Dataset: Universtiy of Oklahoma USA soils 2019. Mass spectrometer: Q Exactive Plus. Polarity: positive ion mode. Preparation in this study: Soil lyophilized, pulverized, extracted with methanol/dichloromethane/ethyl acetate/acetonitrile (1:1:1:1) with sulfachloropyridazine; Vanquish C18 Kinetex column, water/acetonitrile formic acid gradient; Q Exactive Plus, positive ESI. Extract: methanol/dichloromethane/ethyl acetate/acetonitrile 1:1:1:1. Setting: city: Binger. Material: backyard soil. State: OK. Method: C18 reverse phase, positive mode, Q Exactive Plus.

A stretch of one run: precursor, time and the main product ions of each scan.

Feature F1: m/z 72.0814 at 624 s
| m/z | rel. int. |
|---|---|
| 53.039 | 12 |
| 54.035 | 8 |
| 55.019 | 34 |
| 55.055 | 282 |
| 56.050 | 17 |
| 57.058 | 104 |
| 70.066 | 16 |
| 72.081 | 999 |

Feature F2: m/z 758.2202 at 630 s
| m/z | rel. int. |
|---|---|
| 73.047 | 634 |
| 75.026 | 28 |
| 91.058 | 870 |
| 114.073 | 258 |
| 149.045 | 302 |
| 167.055 | 437 |
| 190.071 | 62 |
| 221.084 | 107 |
| 225.042 | 324 |
| 227.022 | 75 |
| 239.094 | 236 |
| 266.998 | 135 |
| 268.978 | 81 |
| 281.050 | 169 |
| 283.030 | 169 |
| 285.009 | 124 |
| 295.102 | 35 |
| 299.061 | 999 |
| 322.077 | 40 |
| 324.985 | 45 |
| 341.017 | 42 |
| 342.996 | 52 |
| 344.976 | 173 |
| 355.069 | 180 |
| 359.027 | 277 |
| 415.036 | 174 |
| 429.088 | 216 |
| 503.107 | 144 |

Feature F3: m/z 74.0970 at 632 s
| m/z | rel. int. |
|---|---|
| 56.050 | 667 |
| 57.034 | 49 |
| 57.071 | 21 |
| 74.097 | 999 |

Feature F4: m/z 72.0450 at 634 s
| m/z | rel. int. |
|---|---|
| 53.039 | 43 |
| 54.035 | 32 |
| 55.019 | 136 |
| 55.055 | 999 |
| 56.050 | 67 |
| 57.058 | 400 |
| 70.066 | 45 |
| 72.045 | 464 |

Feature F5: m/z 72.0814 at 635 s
| m/z | rel. int. |
|---|---|
| 53.039 | 12 |
| 54.035 | 10 |
| 55.019 | 45 |
| 55.055 | 271 |
| 56.050 | 18 |
| 57.058 | 115 |
| 70.066 | 13 |
| 72.081 | 999 |

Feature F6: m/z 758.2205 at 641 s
| m/z | rel. int. |
|---|---|
| 73.047 | 466 |
| 91.058 | 809 |
| 114.073 | 250 |
| 149.045 | 270 |
| 167.055 | 406 |
| 190.071 | 67 |
| 221.084 | 102 |
| 225.042 | 295 |
| 227.022 | 67 |
| 239.094 | 240 |
| 266.998 | 95 |
| 268.978 | 63 |
| 281.050 | 161 |
| 283.030 | 145 |
| 285.009 | 117 |
| 295.103 | 35 |
| 299.061 | 999 |
| 322.077 | 47 |
| 324.985 | 40 |
| 341.016 | 44 |
| 342.996 | 48 |
| 344.976 | 174 |
| 355.069 | 182 |
| 359.028 | 286 |
| 367.992 | 27 |
| 415.036 | 161 |
| 429.088 | 211 |
| 503.107 | 151 |

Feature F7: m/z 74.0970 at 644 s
| m/z | rel. int. |
|---|---|
| 56.050 | 500 |
| 57.034 | 28 |
| 57.071 | 22 |
| 74.097 | 999 |

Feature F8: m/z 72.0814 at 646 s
| m/z | rel. int. |
|---|---|
| 53.039 | 10 |
| 54.034 | 6 |
| 55.019 | 48 |
| 55.055 | 304 |
| 56.050 | 20 |
| 57.058 | 108 |
| 70.066 | 11 |
| 72.081 | 999 |

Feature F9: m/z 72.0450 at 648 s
| m/z | rel. int. |
|---|---|
| 53.039 | 39 |
| 54.034 | 30 |
| 55.019 | 173 |
| 55.055 | 999 |
| 56.050 | 75 |
| 57.058 | 358 |
| 70.066 | 36 |
| 72.045 | 340 |

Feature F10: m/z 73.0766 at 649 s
| m/z | rel. int. |
|---|---|
| 56.050 | 652 |
| 56.058 | 101 |
| 73.077 | 999 |

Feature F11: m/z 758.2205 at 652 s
| m/z | rel. int. |
|---|---|
| 59.050 | 49 |
| 73.047 | 457 |
| 91.058 | 879 |
| 114.073 | 338 |
| 149.045 | 260 |
| 167.055 | 450 |
| 190.071 | 67 |
| 221.084 | 100 |
| 225.043 | 298 |
| 227.022 | 61 |
| 239.094 | 235 |
| 266.998 | 139 |
| 268.978 | 72 |
| 281.050 | 178 |
| 283.030 | 140 |
| 285.010 | 122 |
| 295.103 | 36 |
| 299.061 | 999 |
| 322.077 | 45 |
| 324.985 | 37 |
| 342.996 | 54 |
| 344.976 | 186 |
| 355.069 | 193 |
| 359.028 | 306 |
| 367.992 | 34 |
| 415.036 | 196 |
| 429.088 | 225 |
| 503.107 | 155 |

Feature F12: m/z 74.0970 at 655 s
| m/z | rel. int. |
|---|---|
| 56.050 | 507 |
| 57.034 | 37 |
| 57.054 | 12 |
| 57.071 | 15 |
| 58.066 | 12 |
| 74.097 | 999 |

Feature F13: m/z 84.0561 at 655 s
| m/z | rel. int. |
|---|---|
| 56.050 | 572 |
| 57.054 | 999 |
| 67.030 | 59 |
| 67.055 | 50 |
| 84.056 | 794 |

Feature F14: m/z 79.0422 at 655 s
| m/z | rel. int. |
|---|---|
| 52.019 | 999 |
| 66.034 | 27 |
| 71.093 | 27 |
| 79.042 | 134 |

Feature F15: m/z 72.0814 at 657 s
| m/z | rel. int. |
|---|---|
| 53.039 | 13 |
| 54.034 | 6 |
| 55.019 | 52 |
| 55.055 | 306 |
| 56.050 | 22 |
| 57.058 | 113 |
| 70.066 | 11 |
| 72.081 | 999 |

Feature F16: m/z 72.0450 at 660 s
| m/z | rel. int. |
|---|---|
| 53.039 | 34 |
| 54.035 | 26 |
| 55.019 | 202 |
| 55.055 | 999 |
| 56.050 | 75 |
| 57.058 | 381 |
| 70.066 | 38 |
| 72.045 | 435 |

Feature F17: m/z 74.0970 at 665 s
| m/z | rel. int. |
|---|---|
| 56.050 | 554 |
| 57.034 | 41 |
| 57.071 | 19 |
| 74.097 | 999 |

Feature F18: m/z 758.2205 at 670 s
| m/z | rel. int. |
|---|---|
| 59.050 | 59 |
| 73.047 | 425 |
| 91.058 | 880 |
| 114.073 | 318 |
| 149.045 | 272 |
| 167.055 | 438 |
| 190.071 | 70 |
| 221.084 | 89 |
| 225.042 | 340 |
| 227.022 | 68 |
| 239.095 | 244 |
| 266.997 | 118 |
| 268.977 | 56 |
| 281.050 | 174 |
| 283.030 | 175 |
| 285.010 | 134 |
| 299.061 | 999 |
| 322.077 | 55 |
| 324.986 | 44 |
| 341.018 | 38 |
| 342.995 | 75 |
| 344.976 | 175 |
| 355.069 | 204 |
| 359.027 | 324 |
| 367.991 | 39 |
| 415.036 | 205 |
| 429.088 | 249 |
| 503.108 | 160 |

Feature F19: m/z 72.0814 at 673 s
| m/z | rel. int. |
|---|---|
| 53.039 | 13 |
| 54.035 | 10 |
| 55.019 | 76 |
| 55.055 | 311 |
| 56.050 | 22 |
| 57.058 | 118 |
| 70.066 | 14 |
| 72.081 | 999 |

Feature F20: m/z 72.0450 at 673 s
| m/z | rel. int. |
|---|---|
| 53.039 | 37 |
| 54.035 | 47 |
| 55.019 | 245 |
| 55.055 | 999 |
| 56.050 | 68 |
| 57.058 | 377 |
| 70.066 | 39 |
| 72.045 | 515 |

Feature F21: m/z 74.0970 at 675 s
| m/z | rel. int. |
|---|---|
| 56.050 | 338 |
| 57.034 | 23 |
| 57.071 | 13 |
| 58.066 | 8 |
| 74.097 | 999 |

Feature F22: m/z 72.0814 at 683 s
| m/z | rel. int. |
|---|---|
| 53.039 | 13 |
| 54.034 | 11 |
| 55.019 | 81 |
| 55.055 | 310 |
| 56.050 | 22 |
| 57.058 | 130 |
| 70.066 | 13 |
| 72.081 | 999 |

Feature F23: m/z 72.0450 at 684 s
| m/z | rel. int. |
|---|---|
| 53.039 | 45 |
| 54.035 | 25 |
| 55.019 | 205 |
| 55.055 | 999 |
| 56.050 | 55 |
| 57.058 | 356 |
| 70.066 | 31 |
| 72.045 | 407 |

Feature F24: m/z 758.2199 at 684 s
| m/z | rel. int. |
|---|---|
| 59.050 | 71 |
| 73.047 | 400 |
| 91.058 | 852 |
| 114.073 | 323 |
| 149.045 | 242 |
| 167.055 | 405 |
| 190.071 | 77 |
| 221.084 | 99 |
| 225.042 | 331 |
| 227.021 | 72 |
| 239.094 | 253 |
| 266.998 | 123 |
| 268.978 | 65 |
| 281.050 | 159 |
| 283.030 | 141 |
| 285.009 | 115 |
| 295.100 | 21 |
| 299.061 | 999 |
| 322.077 | 71 |
| 324.986 | 51 |
| 342.995 | 53 |
| 344.976 | 178 |
| 355.069 | 165 |
| 359.028 | 278 |
| 367.992 | 26 |
| 415.036 | 171 |
| 429.088 | 207 |
| 503.108 | 125 |

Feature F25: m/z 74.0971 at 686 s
| m/z | rel. int. |
|---|---|
| 56.050 | 404 |
| 57.034 | 28 |
| 57.071 | 15 |
| 58.066 | 8 |
| 74.097 | 999 |

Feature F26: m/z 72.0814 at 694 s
| m/z | rel. int. |
|---|---|
| 53.039 | 14 |
| 54.035 | 8 |
| 55.019 | 81 |
| 55.055 | 295 |
| 56.050 | 20 |
| 57.058 | 113 |
| 70.066 | 13 |
| 72.081 | 999 |

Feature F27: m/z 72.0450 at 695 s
| m/z | rel. int. |
|---|---|
| 53.039 | 50 |
| 54.035 | 30 |
| 55.019 | 297 |
| 55.055 | 999 |
| 56.050 | 89 |
| 57.058 | 384 |
| 70.066 | 46 |
| 72.045 | 484 |

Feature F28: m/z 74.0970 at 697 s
| m/z | rel. int. |
|---|---|
| 56.050 | 392 |
| 57.034 | 26 |
| 57.071 | 14 |
| 74.097 | 999 |

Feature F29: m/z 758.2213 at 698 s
| m/z | rel. int. |
|---|---|
| 59.050 | 135 |
| 73.047 | 395 |
| 91.058 | 814 |
| 114.073 | 293 |
| 117.091 | 24 |
| 149.045 | 250 |
| 167.055 | 337 |
| 190.072 | 30 |
| 221.084 | 114 |
| 223.062 | 22 |
| 225.043 | 292 |
| 227.022 | 65 |
| 239.095 | 216 |
| 266.999 | 121 |
| 268.978 | 72 |
| 281.050 | 148 |
| 283.030 | 138 |
| 285.008 | 134 |
| 299.061 | 999 |
| 322.077 | 41 |
| 324.987 | 23 |
| 342.998 | 30 |
| 344.976 | 172 |
| 355.069 | 169 |
| 359.027 | 260 |
| 415.036 | 174 |
| 429.087 | 205 |
| 503.107 | 143 |

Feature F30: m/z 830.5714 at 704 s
| m/z | rel. int. |
|---|---|
| 59.050 | 205 |
| 365.174 | 38 |
| 379.190 | 245 |
| 380.202 | 144 |
| 381.206 | 146 |
| 393.167 | 226 |
| 407.186 | 406 |
| 409.238 | 111 |
| 421.201 | 79 |
| 422.209 | 104 |
| 423.218 | 97 |
| 435.181 | 140 |
| 436.227 | 98 |
| 437.234 | 305 |
| 451.247 | 131 |
| 453.227 | 50 |
| 479.243 | 999 |
| 481.220 | 142 |
| 495.238 | 197 |
| 523.233 | 619 |
| 537.250 | 127 |
| 540.357 | 30 |
| 551.263 | 85 |
| 552.273 | 412 |
| 745.816 | 23 |
| 830.567 | 603 |

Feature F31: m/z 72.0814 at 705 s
| m/z | rel. int. |
|---|---|
| 53.039 | 11 |
| 54.035 | 8 |
| 55.019 | 82 |
| 55.055 | 290 |
| 56.050 | 21 |
| 57.058 | 112 |
| 70.066 | 15 |
| 72.081 | 999 |

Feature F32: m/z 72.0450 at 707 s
| m/z | rel. int. |
|---|---|
| 53.039 | 40 |
| 54.035 | 22 |
| 55.019 | 296 |
| 55.055 | 999 |
| 56.050 | 65 |
| 57.058 | 384 |
| 70.066 | 38 |
| 72.045 | 408 |

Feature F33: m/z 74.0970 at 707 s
| m/z | rel. int. |
|---|---|
| 56.050 | 383 |
| 57.034 | 25 |
| 57.071 | 11 |
| 58.066 | 9 |
| 74.097 | 999 |

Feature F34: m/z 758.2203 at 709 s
| m/z | rel. int. |
|---|---|
| 59.050 | 154 |
| 73.047 | 430 |
| 87.044 | 29 |
| 91.058 | 822 |
| 114.073 | 293 |
| 149.045 | 222 |
| 167.055 | 399 |
| 190.071 | 45 |
| 221.085 | 49 |
| 225.042 | 272 |
| 227.022 | 39 |
| 239.094 | 234 |
| 266.999 | 131 |
| 268.977 | 106 |
| 281.051 | 143 |
| 283.029 | 127 |
| 285.008 | 115 |
| 299.061 | 999 |
| 324.988 | 38 |
| 341.020 | 40 |
| 342.996 | 48 |
| 344.976 | 169 |
| 355.069 | 162 |
| 359.029 | 283 |
| 415.036 | 191 |
| 429.088 | 215 |
| 503.107 | 133 |
| 630.117 | 30 |

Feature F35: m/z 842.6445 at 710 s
| m/z | rel. int. |
|---|---|
| 59.050 | 165 |
| 281.101 | 49 |
| 375.211 | 31 |
| 394.148 | 29 |
| 428.100 | 28 |
| 436.006 | 26 |
| 453.692 | 24 |
| 488.264 | 188 |
| 497.417 | 28 |
| 506.272 | 251 |
| 531.759 | 26 |
| 600.382 | 48 |
| 618.395 | 257 |
| 630.821 | 29 |
| 706.630 | 136 |
| 730.521 | 97 |
| 842.645 | 999 |

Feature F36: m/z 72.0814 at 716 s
| m/z | rel. int. |
|---|---|
| 53.039 | 15 |
| 54.035 | 12 |
| 55.019 | 78 |
| 55.055 | 312 |
| 56.050 | 21 |
| 57.058 | 116 |
| 70.066 | 11 |
| 72.081 | 999 |

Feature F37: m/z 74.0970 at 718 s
| m/z | rel. int. |
|---|---|
| 56.050 | 258 |
| 57.034 | 14 |
| 57.070 | 11 |
| 58.066 | 7 |
| 74.097 | 999 |

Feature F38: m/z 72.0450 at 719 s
| m/z | rel. int. |
|---|---|
| 53.039 | 48 |
| 54.034 | 31 |
| 55.019 | 204 |
| 55.055 | 999 |
| 56.050 | 72 |
| 57.058 | 407 |
| 70.066 | 40 |
| 72.045 | 472 |

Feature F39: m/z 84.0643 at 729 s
| m/z | rel. int. |
|---|---|
| 55.055 | 27 |
| 56.050 | 999 |
| 57.045 | 24 |
| 57.054 | 44 |
| 57.071 | 48 |
| 60.958 | 23 |
| 67.030 | 38 |
| 67.055 | 43 |
| 71.075 | 88 |
| 73.055 | 22 |
| 82.066 | 32 |

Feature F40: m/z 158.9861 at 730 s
| m/z | rel. int. |
|---|---|
| 55.935 | 61 |
| 56.965 | 32 |
| 68.983 | 30 |
| 76.929 | 52 |
| 76.933 | 407 |
| 82.014 | 48 |
| 84.960 | 999 |
| 86.993 | 48 |
| 94.944 | 132 |
| 100.025 | 123 |
| 102.970 | 149 |
| 105.004 | 48 |
| 110.009 | 99 |
| 115.047 | 29 |
| 117.960 | 745 |
| 118.968 | 30 |
| 120.981 | 40 |
| 125.986 | 110 |
| 127.003 | 23 |
| 128.019 | 568 |
| 128.951 | 36 |
| 129.020 | 44 |
| 135.970 | 163 |
| 136.008 | 82 |
| 143.997 | 70 |
| 146.030 | 54 |
| 151.035 | 196 |
| 158.986 | 198 |

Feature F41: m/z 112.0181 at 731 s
| m/z | rel. int. |
|---|---|
| 79.997 | 21 |
| 88.005 | 81 |
| 89.002 | 999 |
| 97.010 | 62 |
| 98.008 | 656 |
| 100.012 | 24 |
| 107.013 | 46 |
| 112.018 | 97 |

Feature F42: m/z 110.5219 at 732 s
| m/z | rel. int. |
|---|---|
| 72.938 | 68 |
| 77.999 | 142 |
| 87.004 | 999 |
| 88.004 | 134 |
| 90.948 | 37 |
| 96.010 | 108 |
| 97.010 | 65 |
| 99.014 | 44 |

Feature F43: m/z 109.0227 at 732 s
| m/z | rel. int. |
|---|---|
| 70.942 | 40 |
| 71.941 | 25 |
| 74.998 | 40 |
| 77.001 | 145 |
| 86.007 | 999 |
| 95.012 | 105 |
| 98.014 | 85 |
| 109.023 | 54 |

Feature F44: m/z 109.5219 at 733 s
| m/z | rel. int. |
|---|---|
| 72.938 | 44 |
| 77.999 | 127 |
| 86.007 | 32 |
| 87.004 | 999 |
| 90.948 | 25 |
| 96.010 | 116 |

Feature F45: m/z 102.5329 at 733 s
| m/z | rel. int. |
|---|---|
| 56.965 | 999 |
| 70.013 | 73 |
| 79.018 | 429 |
| 88.024 | 198 |

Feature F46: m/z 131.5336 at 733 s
| m/z | rel. int. |
|---|---|
| 60.987 | 29 |
| 78.998 | 64 |
| 80.993 | 76 |
| 86.097 | 353 |
| 88.005 | 52 |
| 90.903 | 62 |
| 97.008 | 86 |
| 99.004 | 554 |
| 104.009 | 25 |
| 122.019 | 999 |

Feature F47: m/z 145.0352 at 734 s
| m/z | rel. int. |
|---|---|
| 62.930 | 427 |
| 97.008 | 28 |
| 103.956 | 145 |
| 121.966 | 999 |
| 122.019 | 281 |
| 145.035 | 45 |

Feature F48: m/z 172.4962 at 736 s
| m/z | rel. int. |
|---|---|
| 80.993 | 46 |
| 88.953 | 95 |
| 89.940 | 29 |
| 90.904 | 297 |
| 97.008 | 45 |
| 99.004 | 303 |
| 104.009 | 55 |
| 107.951 | 45 |
| 108.914 | 23 |
| 113.964 | 31 |
| 122.019 | 999 |
| 125.961 | 29 |
| 130.966 | 84 |
| 131.930 | 215 |
| 132.003 | 355 |
| 145.035 | 168 |
| 148.977 | 82 |
| 149.940 | 320 |
| 150.014 | 924 |

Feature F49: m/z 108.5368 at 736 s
| m/z | rel. int. |
|---|---|
| 70.942 | 48 |
| 77.002 | 145 |
| 85.007 | 21 |
| 86.007 | 999 |
| 88.953 | 27 |
| 95.012 | 120 |

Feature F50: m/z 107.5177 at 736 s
| m/z | rel. int. |
|---|---|
| 52.034 | 23 |
| 76.002 | 55 |
| 80.050 | 138 |
| 81.045 | 32 |
| 85.007 | 999 |
| 91.055 | 44 |
| 94.013 | 151 |

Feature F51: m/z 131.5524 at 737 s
| m/z | rel. int. |
|---|---|
| 60.987 | 37 |
| 78.997 | 47 |
| 80.993 | 39 |
| 86.097 | 179 |
| 97.008 | 127 |
| 99.004 | 506 |
| 104.009 | 42 |
| 120.024 | 24 |
| 122.019 | 999 |
